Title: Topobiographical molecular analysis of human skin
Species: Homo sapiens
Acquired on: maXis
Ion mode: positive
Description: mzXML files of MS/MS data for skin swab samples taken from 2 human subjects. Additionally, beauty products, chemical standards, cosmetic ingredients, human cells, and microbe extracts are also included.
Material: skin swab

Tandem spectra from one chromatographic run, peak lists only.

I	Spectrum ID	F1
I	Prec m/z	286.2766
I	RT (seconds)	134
m/z        height
201.1816   100
103.0757   88
215.2020   86
187.1644   82
205.1894   74
101.0590   66
121.1008   62
173.1518   58
125.0952   57
115.0749   55
168.1428   51
209.1814   51
109.1017   50
149.1267   50
//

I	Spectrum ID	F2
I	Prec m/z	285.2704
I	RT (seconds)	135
m/z        height
283.2590   100
215.1981   92
103.0739   90
243.2292   86
265.2480   83
247.2401   76
125.0921   75
213.1821   75
181.1616   67
283.1511   65
243.1300   62
201.1813   60
135.1142   59
202.1913   59
//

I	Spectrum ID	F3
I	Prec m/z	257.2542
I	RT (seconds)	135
m/z        height
103.0740   100
111.0772   87
139.1121   67
149.1299   66
201.1851   59
125.0966   55
107.0835   49
131.1058   46
101.0586   45
95.0837    43
153.1276   43
215.1982   41
173.1530   40
219.2098   37
//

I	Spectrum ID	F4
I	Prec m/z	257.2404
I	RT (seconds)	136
m/z        height
103.0749   100
117.0910   75
135.1160   54
187.1660   51
109.0985   45
139.1119   45
219.2117   38
145.1192   37
149.1316   36
153.1258   35
107.0823   34
97.0629    30
111.0772   29
255.1243   29
//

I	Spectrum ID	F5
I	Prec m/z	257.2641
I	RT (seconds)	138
m/z        height
103.0752   100
131.1054   61
117.0900   50
135.1159   49
167.1405   47
121.1019   46
181.1601   44
215.2002   36
137.1288   35
193.1381   34
149.1335   34
145.1220   31
125.0950   31
139.1085   31
//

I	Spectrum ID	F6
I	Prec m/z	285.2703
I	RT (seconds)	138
m/z        height
139.1090   100
103.0739   86
215.1984   82
247.2427   53
159.1392   52
149.1321   47
243.2274   42
201.1820   41
95.0846    40
163.1463   38
117.0897   35
121.0999   34
248.2444   32
265.2471   29
//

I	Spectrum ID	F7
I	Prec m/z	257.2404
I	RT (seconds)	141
m/z        height
117.0896   100
149.1306   55
187.1674   52
159.1348   46
131.1049   44
103.0757   43
125.0930   40
121.0984   39
145.1200   37
139.1121   32
137.1302   31
237.2184   29
215.1979   29
135.1160   28
//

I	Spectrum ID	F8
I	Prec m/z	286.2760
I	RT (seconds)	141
m/z        height
103.0753   100
117.0912   73
153.1253   51
125.0955   47
201.1863   47
159.1336   45
209.1894   41
89.0573    36
135.1125   36
121.1028   32
173.1536   32
215.1967   28
97.0627    27
125.1387   27
//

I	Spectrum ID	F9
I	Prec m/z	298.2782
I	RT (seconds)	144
m/z        height
257.2458   100
275.2544   34
258.2504   31
239.2348   16
276.2640   9
123.1171   8
95.0836    6
111.1173   6
240.2381   6
101.0587   5
117.0891   5
139.1133   5
173.1517   4
181.1588   4
//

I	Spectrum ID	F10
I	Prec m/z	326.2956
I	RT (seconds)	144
m/z        height
285.2775   100
286.2771   36
303.2867   28
267.2667   17
287.2834   7
101.0575   6
115.0745   5
137.1295   5
//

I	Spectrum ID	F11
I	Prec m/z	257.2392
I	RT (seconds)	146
m/z        height
103.0735   100
117.0902   90
139.1098   86
159.1356   38
109.1004   38
95.0849    37
201.1800   33
123.1172   32
173.1506   31
177.1621   31
111.0768   30
136.1208   27
125.0943   26
157.1180   25
//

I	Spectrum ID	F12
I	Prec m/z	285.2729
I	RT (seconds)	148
m/z        height
103.0747   100
283.1487   60
117.0909   44
107.0834   39
187.1661   38
201.1871   38
135.1154   37
268.2643   37
145.1208   37
229.2119   36
243.2275   36
173.1521   35
167.1404   33
163.1482   32
//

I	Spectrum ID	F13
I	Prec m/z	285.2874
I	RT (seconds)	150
m/z        height
283.1494   100
215.1995   83
125.0951   76
229.2159   71
139.1102   69
109.1002   67
201.1837   65
121.1011   61
187.1680   59
243.2266   57
247.2406   56
265.2509   55
149.1333   53
173.1541   52
//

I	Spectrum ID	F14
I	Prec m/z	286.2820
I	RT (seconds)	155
m/z        height
286.2800   100
117.0898   98
103.0750   54
109.0991   43
187.1644   38
125.0934   35
215.1954   34
140.1163   34
201.1832   29
121.0990   29
145.1174   28
177.1616   28
243.2278   27
135.1143   26
//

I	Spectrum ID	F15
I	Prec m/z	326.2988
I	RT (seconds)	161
m/z        height
285.2777   100
303.2881   19
286.2794   18
267.2639   15
268.2693   10
124.1200   7
247.2409   6
95.0837    6
173.1517   6
123.1151   6
109.0991   6
304.2903   5
265.2501   4
//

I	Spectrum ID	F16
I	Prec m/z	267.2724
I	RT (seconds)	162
m/z        height
249.1104   100
128.0602   23
229.2153   20
111.1144   19
250.1133   19
187.0691   15
137.1321   15
265.1349   13
183.9064   13
233.1135   12
249.1442   11
124.1213   10
127.0524   10
219.0965   10
//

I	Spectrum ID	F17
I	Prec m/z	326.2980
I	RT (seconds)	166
m/z        height
285.2771   100
286.2803   27
267.2654   20
303.2885   18
304.2855   8
187.1658   7
129.0883   6
111.1175   6
113.1313   6
202.1829   6
125.1366   5
191.1457   5
199.1693   5
121.0428   5
//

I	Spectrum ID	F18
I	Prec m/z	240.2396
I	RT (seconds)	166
m/z        height
109.0984   100
238.1059   70
95.0850    62
137.1295   42
192.1000   38
133.0854   36
120.0792   33
110.1059   30
179.1493   30
98.1026    29
219.0708   29
123.0768   27
125.1344   27
221.2538   27
//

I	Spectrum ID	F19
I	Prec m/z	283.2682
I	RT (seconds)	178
m/z        height
103.0742   100
121.1022   57
117.0923   46
129.0882   46
173.1531   43
135.1172   40
251.1246   38
167.1407   37
109.0992   36
265.2471   36
247.2356   35
95.0871    34
201.1933   34
181.1586   33
//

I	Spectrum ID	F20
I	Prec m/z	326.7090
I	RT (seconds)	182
m/z        height
285.2776   100
267.2664   90
303.2870   38
286.2806   30
311.1277   14
137.1295   12
304.2930   11
249.2547   9
269.2715   9
181.1534   8
268.2698   8
237.0930   7
325.1615   7
95.0831    6
//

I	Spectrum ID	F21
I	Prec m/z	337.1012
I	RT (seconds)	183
m/z        height
337.1040   100
335.1689   11
156.9847   8
331.1647   7
113.0171   6
197.1681   6
237.1133   6
279.1704   6
293.1776   6
83.0374    6
109.0681   6
189.1279   6
257.1499   6
317.1904   6
//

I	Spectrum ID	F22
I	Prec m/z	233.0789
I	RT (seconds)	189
m/z        height
233.0777   100
107.0180   6
143.0735   6
145.1020   6
187.1262   5
215.0153   4
//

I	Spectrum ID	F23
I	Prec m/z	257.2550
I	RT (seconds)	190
m/z        height
117.0901   100
103.0718   83
237.2213   67
111.1144   49
187.1680   48
145.1222   46
173.1549   45
98.9748    38
101.0586   36
106.1027   36
142.0835   36
113.0974   35
99.0401    33
115.0531   33
//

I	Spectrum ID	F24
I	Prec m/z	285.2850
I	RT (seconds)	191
m/z        height
243.2249   100
125.0965   95
184.1673   88
131.1019   76
149.1319   71
247.2368   66
107.0839   62
215.1984   60
103.0754   50
121.1004   48
93.0762    47
181.0730   45
209.1855   43
267.2647   43
//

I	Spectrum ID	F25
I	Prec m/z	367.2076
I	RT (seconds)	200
m/z        height
365.1340   100
367.2042   43
365.1883   13
251.1260   11
304.1725   11
285.2803   9
177.0543   9
305.0955   9
347.1440   9
93.0686    8
161.0689   8
233.1077   8
273.1869   8
293.1380   8
//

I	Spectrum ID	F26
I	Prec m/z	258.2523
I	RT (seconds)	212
m/z        height
258.2491   100
103.0759   40
117.0908   25
215.1958   23
173.1479   23
163.0734   17
186.1402   17
201.1821   17
131.1064   16
218.1622   16
112.0806   15
123.0789   15
188.1753   15
227.1538   15
//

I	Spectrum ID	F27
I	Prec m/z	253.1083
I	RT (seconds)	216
m/z        height
253.1078   100
170.0460   23
177.0991   21
172.0411   17
178.0986   15
237.2249   13
101.0937   11
153.0205   10
251.1224   10
237.1457   8
128.0244   8
171.0528   7
203.1026   7
220.0900   7
//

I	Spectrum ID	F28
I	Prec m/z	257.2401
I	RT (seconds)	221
m/z        height
103.0760   100
117.0909   69
187.1685   53
237.2236   42
201.1803   41
109.1043   38
163.1444   38
159.1362   37
149.1326   32
135.0835   26
153.1290   24
135.1118   23
173.1534   23
200.0623   23
//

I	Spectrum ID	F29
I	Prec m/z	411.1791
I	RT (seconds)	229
m/z        height
217.0814   100
218.0847   14
393.2217   8
409.1832   7
277.0912   5
177.1324   5
203.1450   5
301.1325   5
395.2032   5
133.0853   5
252.0959   5
294.1858   5
179.1039   4
151.0752   4
//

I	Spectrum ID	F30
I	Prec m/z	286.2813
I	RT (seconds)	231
m/z        height
268.2606   100
135.1196   88
177.1682   88
101.0545   80
95.0856    78
107.0858   78
153.1283   76
243.2304   76
117.0922   73
179.1704   73
187.1615   73
124.1177   61
286.2828   61
143.1057   59
//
